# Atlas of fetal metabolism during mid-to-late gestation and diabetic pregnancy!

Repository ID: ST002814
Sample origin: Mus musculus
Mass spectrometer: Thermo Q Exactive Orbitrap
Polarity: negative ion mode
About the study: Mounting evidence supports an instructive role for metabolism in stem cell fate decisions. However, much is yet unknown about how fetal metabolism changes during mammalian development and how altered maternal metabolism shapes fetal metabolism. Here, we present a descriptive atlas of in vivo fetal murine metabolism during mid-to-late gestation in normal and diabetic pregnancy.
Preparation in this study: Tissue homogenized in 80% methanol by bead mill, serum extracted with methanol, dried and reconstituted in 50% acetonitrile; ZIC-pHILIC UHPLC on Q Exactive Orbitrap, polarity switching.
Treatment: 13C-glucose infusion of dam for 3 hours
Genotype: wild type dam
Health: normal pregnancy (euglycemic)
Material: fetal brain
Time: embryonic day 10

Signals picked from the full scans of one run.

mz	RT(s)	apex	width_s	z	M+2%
100.9901	1106	1.3e5	23	-	-
372.8902	1106	1.3e5	27	-	-
100.9770	1106	1.1e5	20	-	-
228.9076	1106	1.1e5	27	-	-
140.9932	1106	1.1e5	27	-	-
163.9919	1106	8.6e4	27	-	-
306.9194	1106	7.3e4	33	-	-
188.9010	1106	5.6e4	23	-	-
166.9410	1106	5.4e4	17	-	-
248.9948	1106	5.0e4	27	-	-
144.9539	1106	5.0e4	40	-	-
206.9275	1106	4.3e4	27	-	-
184.9549	1106	3.6e4	20	-	-
673.7603	1110	1.1e5	23	-	-
114.9993	1110	5.4e4	64	-	-
375.8660	1113	2.8e5	17	-	-
628.7654	1113	2.6e5	17	-	-
500.8204	1113	2.0e5	17	-	-
562.7937	1113	1.9e5	17	-	-
840.6929	1113	1.7e5	13	-	-
394.8567	1113	1.7e5	14	-	-
100.9962	1113	1.6e5	17	-	-
100.9797	1113	1.5e5	23	-	-
418.8368	1113	9.8e4	17	-	-
359.8678	1113	8.6e4	14	-	-
302.8881	1113	7.5e4	10	-	-
100.9570	1113	5.8e4	30	-	-
538.7755	1116	2.0e5	13	-	-
293.8965	1116	1.9e5	17	-	-
328.8854	1116	1.8e5	20	-	-
372.8749	1116	1.7e5	20	-	-
253.9041	1116	1.6e5	20	-	-
146.9841	1116	1.4e5	38	-	-
424.8256	1116	1.3e5	10	-	-
644.7396	1116	1.2e5	14	-	-
212.9559	1116	8.9e4	20	-	-
269.8990	1116	6.5e4	17	-	-
290.8915	1116	6.4e4	20	-	-
309.8911	1116	4.3e4	14	-	-
472.8043	1120	2.5e5	13	-	-
